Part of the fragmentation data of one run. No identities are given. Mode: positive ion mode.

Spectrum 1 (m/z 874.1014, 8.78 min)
    115.075:109
    117.091:120
    170.028:90
    175.128:128
    255.165:98
    313.200:104
    365.177:117
    543.316:98
    578.396:93
    603.407:104
    777.521:93
    861.199:126
    872.591:117
    874.104:999

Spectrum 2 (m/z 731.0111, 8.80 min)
    95.060:343
    99.069:411
    99.083:676
    117.093:500
    140.078:558
    157.125:999
    175.135:421
    178.115:441
    184.051:362
    285.136:411
    295.890:401
    585.390:372
    711.001:480
    728.481:519

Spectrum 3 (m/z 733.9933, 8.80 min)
    87.051:102
    157.121:209
    195.974:141
    235.163:92
    254.936:82
    295.894:115
    330.987:84
    385.226:82
    436.943:87
    487.321:84
    559.543:97
    710.489:112
    712.484:87
    733.989:999

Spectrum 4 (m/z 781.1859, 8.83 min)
    87.044:102
    285.010:180
    287.007:106
    301.055:108
    355.066:121
    356.070:196
    357.066:145
    358.067:118
    359.024:133
    360.029:141
    361.026:90
    373.072:104
    431.084:129
    781.186:999

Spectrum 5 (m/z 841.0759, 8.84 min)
    87.044:999
    117.090:500
    145.089:491
    175.131:567
    203.128:495
    221.138:258
    233.175:339
    255.157:212
    258.167:284
    261.169:601
    341.191:444
    417.246:326
    533.326:271
    841.073:372

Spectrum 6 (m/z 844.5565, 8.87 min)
    87.044:299
    203.085:64
    203.128:227
    204.128:82
    319.213:81
    341.192:77
    417.249:77
    475.289:73
    533.331:90
    649.412:80
    707.442:116
    821.046:90
    841.585:123
    844.558:999

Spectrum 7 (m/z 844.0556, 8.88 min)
    87.043:201
    145.085:85
    200.122:67
    203.128:98
    204.131:52
    319.215:46
    341.197:70
    342.199:56
    591.378:57
    649.408:88
    823.544:47
    841.064:66
    842.080:54
    844.059:999

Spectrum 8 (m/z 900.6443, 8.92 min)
    87.028:413
    115.073:379
    117.090:896
    158.123:402
    166.127:482
    175.128:689
    233.173:574
    234.177:632
    291.217:999
    411.196:413
    587.555:539
    621.416:448
    853.601:390
    898.678:390

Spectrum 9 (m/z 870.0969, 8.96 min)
    87.043:999
    117.090:192
    145.086:200
    203.127:721
    233.176:222
    261.168:403
    291.212:116
    319.213:103
    341.194:148
    417.246:127
    533.328:114
    823.527:116
    866.588:120
    870.094:196

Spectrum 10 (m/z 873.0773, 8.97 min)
    87.043:168
    115.075:58
    200.120:69
    203.128:240
    204.130:58
    261.168:116
    287.687:71
    319.212:62
    429.279:57
    475.289:69
    515.319:86
    573.354:84
    870.597:64
    873.077:999

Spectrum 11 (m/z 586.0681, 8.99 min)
    87.044:795
    133.087:863
    135.022:681
    148.017:726
    169.029:749
    280.314:840
    297.332:681
    385.218:704
    389.883:772
    417.251:726
    457.275:726
    559.877:999
    583.375:726
    583.883:976

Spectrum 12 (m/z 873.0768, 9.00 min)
    87.044:204
    200.117:52
    203.127:133
    229.141:72
    233.174:48
    261.169:94
    341.199:68
    417.242:72
    475.286:62
    533.339:42
    707.451:55
    870.098:58
    870.606:82
    873.076:999

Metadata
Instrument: maXis
Run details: method: reverse phase C18, ESI positive, maXis Impact HD; run type: blank
Project: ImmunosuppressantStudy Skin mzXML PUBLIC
